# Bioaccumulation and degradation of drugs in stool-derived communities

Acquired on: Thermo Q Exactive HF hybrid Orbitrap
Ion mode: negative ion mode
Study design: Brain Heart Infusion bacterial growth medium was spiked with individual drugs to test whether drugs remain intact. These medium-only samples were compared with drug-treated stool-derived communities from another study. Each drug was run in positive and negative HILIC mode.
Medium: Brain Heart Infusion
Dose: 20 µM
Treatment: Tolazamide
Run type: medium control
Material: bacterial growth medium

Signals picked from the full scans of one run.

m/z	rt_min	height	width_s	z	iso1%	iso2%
332.125	2.24	5.1e5	3	-	-	-
327.135	2.24	4.6e5	2	-	-	-
72.942	2.24	3.9e5	3	-	-	-
136.891	2.24	3.7e5	4	-	-	-
87.972	2.24	2.6e5	3	-	-	-
370.099	2.24	1.7e5	4	-	-	-
329.127	2.25	1.2e6	3	1	18	33
172.957	2.25	2.0e5	3	-	-	-
125.945	2.25	1.3e5	3	-	-	-
200.067	2.26	9.5e5	2	-	-	-
221.024	2.26	7.7e5	2	-	-	-
488.262	2.26	5.1e5	3	-	-	-
170.056	2.26	4.9e5	2	-	-	-
158.045	2.26	4.6e5	4	-	-	-
373.177	2.26	4.5e5	2	-	-	-
215.082	2.26	4.3e5	2	-	-	-
429.182	2.26	4.1e5	4	-	-	-
279.099	2.26	3.5e5	3	-	-	-
290.104	2.26	2.9e5	7	-	-	-
228.037	2.26	2.5e5	5	-	-	-
425.193	2.26	2.5e5	5	-	-	-
217.083	2.26	1.9e5	4	-	-	-
156.847	2.26	1.7e5	2	-	-	-
129.019	2.26	1.3e5	3	-	-	-
330.113	2.26	1.4e6	2	-	-	-
193.815	2.26	9.0e5	2	-	-	-
328.094	2.26	8.9e5	2	-	-	-
165.836	2.26	7.6e5	5	-	-	-
368.087	2.26	6.6e5	2	-	-	-
217.030	2.26	6.5e5	5	-	-	-
362.185	2.26	6.5e5	2	-	-	-
164.796	2.26	5.8e5	2	-	-	-
370.154	2.26	5.8e5	2	1	20	-
527.192	2.26	5.2e5	2	-	-	-
334.177	2.26	5.0e5	3	-	-	-
152.002	2.26	3.9e5	2	-	-	-
254.067	2.26	3.8e5	2	-	-	-
330.167	2.26	3.4e5	2	-	-	-
462.246	2.26	3.2e5	3	-	-	-
449.181	2.26	2.6e5	2	-	-	-
183.082	2.26	2.6e5	5	-	-	-
221.033	2.26	2.5e5	2	-	-	-
229.090	2.26	2.5e5	2	-	-	-
146.045	2.26	2.1e5	5	-	-	-
134.864	2.26	1.9e5	6	-	-	-
322.097	2.26	1.7e5	3	-	-	-
247.039	2.26	1.6e5	3	-	-	-
225.088	2.26	1.4e5	4	-	-	-
205.839	2.27	1.3e6	1	-	-	-
117.018	2.27	1.3e6	7	-	-	-
405.155	2.27	1.3e6	2	-	-	-
182.031	2.27	1.3e6	5	-	-	-
369.178	2.27	1.2e6	2	-	-	-
252.057	2.27	1.2e6	2	-	-	-
207.836	2.27	1.1e6	2	-	-	-
245.114	2.27	1.1e6	2	-	-	-
231.932	2.27	7.0e5	2	-	-	-
366.180	2.27	6.9e5	2	-	-	-
231.098	2.27	6.8e5	5	-	-	-
300.157	2.27	6.5e5	2	-	-	-
320.102	2.27	3.8e5	2	-	-	-
423.181	2.27	3.7e5	3	-	-	-
495.205	2.27	3.3e5	2	-	-	-
112.040	2.27	3.0e5	2	-	-	-
368.177	2.27	2.8e5	2	-	-	-
212.056	2.27	2.7e5	3	-	-	-
352.129	2.27	2.5e5	1	-	-	-
88.003	2.27	2.2e5	5	-	-	-
386.157	2.27	2.1e5	2	-	-	-
266.104	2.27	2.1e5	1	-	-	-
257.114	2.27	2.1e5	2	-	-	-
443.288	2.27	2.0e5	4	-	-	-
317.135	2.27	1.6e5	3	-	-	-
400.164	2.27	1.5e5	2	-	-	-
115.039	2.27	1.4e5	4	-	-	-
316.151	2.28	5.3e5	2	-	-	-
215.067	2.28	5.2e5	2	-	-	-
466.231	2.28	4.0e5	2	-	-	-
239.059	2.28	3.9e5	2	-	-	-
144.066	2.28	2.3e5	8	-	-	-
279.012	2.28	9.7e5	2	-	-	-
68.995	2.28	8.8e5	3	-	-	-
95.807	2.28	4.7e5	2	-	-	-
332.165	2.28	4.1e5	2	-	-	-
457.163	2.28	3.8e5	2	-	-	-
95.809	2.28	3.6e5	2	-	-	-
415.202	2.28	2.9e5	5	-	-	-
364.188	2.28	2.2e5	2	-	-	-
105.018	2.28	1.9e5	2	-	-	-
144.991	2.28	1.3e5	2	-	-	-
238.004	2.29	1.2e6	2	-	-	-
344.135	2.29	9.9e5	1	-	-	-
316.140	2.29	8.6e5	2	-	-	-
407.172	2.29	8.1e5	2	-	-	-
184.072	2.29	8.0e5	4	-	-	-
241.038	2.29	6.9e5	2	-	-	-
551.320	2.29	6.2e5	4	1	37	-
165.068	2.29	6.1e5	2	-	-	-
210.077	2.29	5.2e5	2	-	-	-
208.114	2.29	4.9e5	2	-	-	-
240.001	2.29	4.4e5	2	-	-	-
249.088	2.29	4.3e5	2	-	-	-
116.050	2.29	3.7e5	2	-	-	-
216.135	2.29	3.1e5	1	-	-	-
236.104	2.29	3.0e5	2	-	-	-
163.482	2.29	2.5e5	2	-	-	-
164.663	2.29	2.4e5	2	-	-	-
398.249	2.29	2.1e5	4	-	-	-
417.226	2.30	1.3e6	2	-	-	-
467.192	2.30	1.3e6	2	1	23	-
490.079	2.30	5.4e5	2	-	-	-
454.967	2.30	4.3e5	2	-	-	-
310.002	2.30	4.1e5	2	-	-	-
196.072	2.30	2.7e5	4	-	-	-
321.966	2.30	2.4e5	2	-	-	-
62.009	2.30	2.3e5	2	-	-	-
292.075	2.30	2.1e5	2	-	-	-
62.008	2.30	2.0e5	2	-	-	-
499.918	2.30	6.1e5	2	-	-	-
242.078	2.30	5.7e5	3	-	-	-
120.927	2.30	5.0e5	3	-	-	-
303.167	2.30	4.1e5	3	-	-	-
288.084	2.30	3.7e5	3	-	-	-
257.162	2.30	3.6e5	3	-	-	-
342.178	2.30	3.2e5	2	-	-	-
405.927	2.30	3.0e5	2	-	-	-
543.190	2.30	2.2e5	2	-	-	-
501.916	2.30	2.1e5	2	-	-	-
538.928	2.30	1.9e5	2	-	-	-
300.135	2.30	1.7e5	3	-	-	-
551.153	2.30	1.6e5	2	-	-	-
397.246	2.31	8.1e5	4	-	-	-
431.230	2.31	5.7e5	3	-	-	-
337.152	2.31	4.2e5	2	-	-	-
333.122	2.31	3.9e5	1	-	-	-
410.170	2.31	3.6e5	4	-	-	-
583.879	2.31	3.5e5	2	-	-	-
370.815	2.31	3.4e5	3	-	-	-
245.093	2.31	2.0e5	2	-	-	-
667.841	2.31	1.8e5	2	-	-	-
257.068	2.31	1.8e5	2	-	-	-
211.062	2.31	1.7e5	2	-	-	-
384.155	2.31	1.7e5	3	-	-	-
266.126	2.31	1.3e5	2	-	-	-
585.877	2.31	1.3e5	1	-	-	-
363.179	2.32	1.0e6	3	-	-	-
291.099	2.32	9.7e5	2	1	17	-
247.112	2.32	7.3e5	3	1	12	-
409.184	2.32	5.4e5	3	-	-	-
214.919	2.32	2.7e5	3	-	-	-
716.690	2.32	2.1e5	3	-	-	-
153.032	2.32	2.0e5	2	-	-	-
375.060	2.32	1.6e5	2	-	-	-
464.805	2.33	1.4e6	3	1	7	35
261.124	2.33	1.3e6	3	1	15	-
299.138	2.33	1.0e6	2	-	-	-
548.767	2.33	9.6e5	3	1	9	43
381.972	2.33	7.5e5	2	-	-	-
425.205	2.33	6.2e5	3	1	23	-
298.010	2.33	5.8e5	2	-	-	-
465.933	2.33	4.7e5	2	-	-	-
549.894	2.33	4.3e5	2	-	-	-
632.728	2.33	4.2e5	3	-	-	-
633.856	2.33	3.3e5	2	-	-	-
717.818	2.33	2.3e5	1	-	-	-
288.851	2.33	2.2e5	4	-	-	-
454.777	2.33	2.0e5	3	-	-	-
176.092	2.33	2.0e5	3	-	-	-
439.220	2.33	1.9e5	3	-	-	-
538.738	2.33	1.9e5	3	-	-	-
634.727	2.33	1.9e5	2	-	-	-
131.084	2.33	1.8e5	3	-	-	-
551.893	2.33	1.8e5	1	-	-	-
345.086	2.33	1.6e5	3	-	-	-
718.689	2.33	1.6e5	3	-	-	-
279.084	2.33	1.5e5	2	-	-	-
383.970	2.33	1.5e5	2	-	-	-
429.218	2.33	4.7e5	4	1	18	-
200.067	2.33	4.4e5	3	-	-	-
224.115	2.33	3.6e5	2	-	-	-
170.056	2.33	3.0e5	3	-	-	-
211.082	2.33	1.7e5	3	-	-	-
456.774	2.33	1.4e5	3	-	-	-
197.066	2.34	7.2e5	5	-	-	-
243.062	2.34	4.9e5	3	-	-	-
196.946	2.34	2.0e5	4	-	-	-
372.813	2.34	1.5e5	4	-	-	-
318.158	2.35	9.4e5	2	-	-	-
311.102	2.35	9.3e5	3	1	15	-
310.151	2.35	8.8e5	3	1	14	-
332.165	2.35	4.8e5	3	1	10	-
364.163	2.35	3.3e5	2	-	-	-
468.148	2.35	2.5e5	3	-	-	-
389.194	2.35	1.9e5	4	-	-	-
141.066	2.35	1.5e5	2	-	-	-
333.178	2.36	5.5e5	2	-	-	-
287.173	2.36	4.4e5	2	-	-	-
395.063	2.36	1.7e5	3	-	-	-
190.928	2.36	7.3e5	10	-	-	-
293.151	2.36	5.5e5	4	-	-	-
210.124	2.36	5.3e5	3	-	-	-
237.099	2.36	3.5e5	2	-	-	-
228.137	2.36	1.8e5	4	-	-	-
165.022	2.36	1.4e5	3	-	-	-
357.214	2.37	5.0e5	3	1	18	-
146.938	2.37	4.5e5	10	-	-	-
185.045	2.37	4.3e5	2	-	-	-
362.176	2.37	3.2e5	2	-	-	-
331.207	2.37	2.2e5	4	-	-	-
421.222	2.37	2.2e5	2	-	-	-
263.117	2.37	1.8e5	2	-	-	-
458.160	2.37	1.6e5	2	-	-	-
260.071	2.37	1.5e5	3	-	-	-
346.162	2.37	1.4e5	3	-	-	-
477.284	2.37	1.3e5	2	-	-	-
113.024	2.38	1.2e6	3	1	7	-
265.989	2.38	1.0e6	2	-	-	-
71.013	2.38	8.8e5	3	-	-	-
361.107	2.38	6.6e5	2	1	14	-
101.024	2.38	6.2e5	3	-	-	-
229.083	2.38	5.5e5	3	-	-	-
210.088	2.38	5.5e5	2	-	-	-
360.131	2.38	5.4e5	2	-	-	-
61.987	2.38	5.1e5	2	-	-	-
480.256	2.38	4.5e5	2	1	27	-
348.160	2.38	4.4e5	3	1	21	-
364.188	2.38	4.2e5	3	1	24	-
401.241	2.38	4.2e5	2	-	-	-
267.986	2.38	4.1e5	2	-	-	-
406.105	2.38	3.9e5	3	-	-	-
448.230	2.38	3.7e5	2	-	-	-
360.099	2.38	3.7e5	3	-	-	-
377.193	2.38	3.5e5	2	-	-	-
128.071	2.38	3.2e5	3	-	-	-
129.055	2.38	3.1e5	18	-	-	-
334.177	2.38	3.0e5	2	-	-	-
272.125	2.38	3.0e5	2	-	-	-
537.305	2.38	2.9e5	2	-	-	-
172.061	2.38	2.7e5	2	-	-	-
274.022	2.38	2.7e5	3	-	-	-
194.012	2.38	2.4e5	2	-	-	-
149.045	2.38	2.3e5	3	-	-	-
180.899	2.38	2.2e5	3	-	-	-
317.021	2.38	2.2e5	2	-	-	-
94.994	2.38	2.1e5	3	-	-	-
399.189	2.38	2.0e5	3	-	-	-
385.246	2.38	1.8e5	2	-	-	-
160.841	2.38	1.8e5	2	-	-	-
461.241	2.38	1.8e5	3	-	-	-
286.141	2.38	1.7e5	3	-	-	-
428.251	2.38	1.7e5	2	-	-	-
359.979	2.38	1.7e5	3	-	-	-
279.099	2.38	1.6e5	2	-	-	-
424.122	2.38	1.6e5	3	-	-	-
94.980	2.38	1.5e5	3	-	-	-
218.103	2.38	1.5e5	2	-	-	-
239.078	2.38	1.5e5	2	-	-	-
289.141	2.38	1.5e5	3	-	-	-
415.257	2.38	1.4e5	3	-	-	-
456.181	2.38	1.4e5	2	-	-	-
231.992	2.38	1.4e5	2	-	-	-
140.985	2.38	1.3e5	3	-	-	-
171.077	2.38	1.3e5	2	-	-	-
362.136	2.38	1.3e5	2	-	-	-
527.247	2.38	1.1e6	2	1	24	-
266.088	2.38	9.4e5	2	-	-	-
256.059	2.38	8.0e5	2	-	-	-
254.067	2.38	7.9e5	2	1	22	-
143.034	2.38	7.4e5	3	-	-	-
189.040	2.38	6.7e5	2	-	-	-
336.170	2.38	5.5e5	2	-	-	-
350.172	2.38	4.9e5	2	-	-	-
201.088	2.38	4.6e5	2	-	-	-
366.046	2.38	4.6e5	2	-	-	-
131.034	2.38	4.3e5	3	-	-	-
354.126	2.38	3.9e5	2	-	-	-
275.089	2.38	3.7e5	2	-	-	-
220.082	2.38	3.6e5	3	-	-	-
371.230	2.38	3.2e5	3	-	-	-
356.138	2.38	2.9e5	2	-	-	-
491.194	2.38	2.8e5	5	-	-	-
258.056	2.38	2.7e5	2	-	-	-
427.256	2.38	2.7e5	2	-	-	-
501.305	2.38	2.6e5	2	-	-	-
284.071	2.38	2.4e5	2	-	-	-
352.164	2.38	2.3e5	2	-	-	-
235.072	2.38	2.3e5	2	-	-	-
311.107	2.38	2.1e5	2	-	-	-
243.146	2.38	2.1e5	2	-	-	-
231.098	2.38	2.1e5	3	-	-	-
454.267	2.38	1.9e5	3	-	-	-
245.097	2.38	1.9e5	3	-	-	-
240.099	2.38	1.9e5	2	-	-	-
174.077	2.38	1.8e5	3	-	-	-
492.258	2.38	1.7e5	2	-	-	-
429.272	2.38	1.7e5	3	-	-	-
338.167	2.38	1.4e5	2	-	-	-
174.040	2.39	1.2e6	2	1	7	-
296.099	2.39	8.6e5	2	-	-	-
551.284	2.39	8.6e5	2	1	31	-
279.135	2.39	8.2e5	3	1	14	-
356.183	2.39	6.1e5	4	1	15	-
364.128	2.39	6.0e5	3	1	12	-
545.283	2.39	5.8e5	3	1	33	-
399.164	2.39	5.0e5	2	-	-	-
819.427	2.39	4.9e5	3	1	32	-
283.069	2.39	4.5e5	2	-	-	-
201.124	2.39	4.2e5	3	-	-	-
387.150	2.39	3.5e5	2	-	-	-
324.193	2.39	2.8e5	3	-	-	-
453.236	2.39	2.6e5	2	-	-	-
395.167	2.39	2.4e5	2	-	-	-
313.114	2.39	2.3e5	8	-	-	-
615.315	2.39	1.9e5	2	-	-	-
159.029	2.39	1.7e5	2	-	-	-
413.241	2.39	1.4e5	6	-	-	-
427.176	2.40	1.1e6	3	1	18	-
393.200	2.40	6.7e5	2	-	-	-
241.094	2.40	4.9e5	4	-	-	-
298.177	2.40	2.4e5	5	-	-	-
152.048	2.40	1.5e5	3	-	-	-
264.055	2.40	1.3e5	3	-	-	-
440.252	2.40	1.3e5	6	-	-	-
75.008	2.40	3.4e5	25	-	-	-
534.297	2.40	3.2e5	2	1	32	-
367.154	2.40	3.1e5	2	-	-	-
420.236	2.40	1.6e5	2	-	-	-
525.304	2.40	1.5e5	2	-	-	-
147.066	2.40	1.5e5	12	-	-	-
226.131	2.41	6.5e5	2	-	-	-
514.325	2.41	2.0e5	3	-	-	-
253.119	2.41	1.4e5	4	-	-	-
272.136	2.41	1.3e5	2	-	-	-
400.170	2.42	1.4e6	2	1	16	-
573.362	2.42	1.2e6	2	1	28	-
502.325	2.42	8.6e5	2	1	32	-
335.183	2.42	4.9e5	2	-	-	-
417.199	2.42	4.0e5	2	-	-	-
431.288	2.42	3.2e5	2	-	-	-
137.986	2.42	2.3e5	3	-	-	-
329.133	2.42	2.1e5	2	-	-	-
71.544	2.42	1.5e5	3	-	-	-
71.545	2.42	1.3e5	3	-	-	-
310.078	2.43	9.4e5	2	1	10	-
219.044	2.43	8.7e5	3	-	-	-
188.056	2.43	8.4e5	6	-	-	-
728.346	2.43	7.6e5	3	1	40	-
202.072	2.43	5.2e5	5	-	-	-
633.326	2.43	4.1e5	4	1	34	-
157.061	2.43	3.1e5	3	-	-	-
374.087	2.43	2.4e5	2	-	-	-
447.246	2.43	2.3e5	2	-	-	-
100.003	2.43	2.3e5	3	-	-	-
368.120	2.43	2.3e5	4	-	-	-
202.996	2.43	1.4e5	5	-	-	-
387.225	2.43	9.0e5	2	1	19	-
146.045	2.43	8.2e5	2	-	-	-
349.173	2.43	3.8e5	2	-	-	-
369.178	2.43	3.7e5	5	-	-	-
241.083	2.43	3.6e5	3	-	-	-
399.108	2.43	3.1e5	2	-	-	-
370.137	2.43	2.8e5	3	-	-	-
513.304	2.43	2.8e5	2	1	25	-
516.249	2.43	2.3e5	2	-	-	-
126.055	2.43	2.1e5	2	-	-	-
337.126	2.43	2.0e5	4	-	-	-
373.173	2.43	1.9e5	3	-	-	-
132.867	2.43	1.8e5	7	-	-	-
326.109	2.43	1.7e5	2	-	-	-
484.278	2.43	1.7e5	3	-	-	-
273.109	2.43	1.4e5	4	-	-	-
369.214	2.43	1.4e5	5	-	-	-
61.987	2.44	7.3e5	2	-	-	-
355.162	2.44	6.2e5	3	1	17	-
293.974	2.44	5.9e5	3	-	-	-
448.231	2.44	5.8e5	3	1	25	-
343.199	2.44	4.0e5	4	-	-	-
201.051	2.44	3.3e5	6	-	-	-
147.029	2.44	3.0e5	5	-	-	-
274.120	2.44	2.8e5	3	-	-	-
397.019	2.44	2.6e5	2	-	-	-
275.089	2.44	2.1e5	3	-	-	-
74.024	2.44	1.9e5	2	-	-	-
836.432	2.44	1.6e5	2	-	-	-
185.093	2.44	1.6e5	2	-	-	-
140.071	2.44	1.4e5	2	-	-	-
391.139	2.44	1.3e5	3	-	-	-
283.945	2.44	1.3e5	2	-	-	-
381.151	2.44	1.3e5	2	-	-	-
259.049	2.45	8.3e5	2	-	-	-
277.119	2.45	6.4e5	3	1	21	-
301.141	2.45	6.0e5	3	1	11	-
98.024	2.45	3.5e5	3	-	-	-
193.073	2.45	3.2e5	2	-	-	-
351.060	2.45	3.0e5	2	-	-	-
335.073	2.45	2.9e5	2	-	-	-
273.088	2.45	2.7e5	2	-	-	-
274.093	2.45	2.5e5	3	-	-	-
243.099	2.45	2.4e5	3	-	-	-
272.125	2.45	2.2e5	2	-	-	-
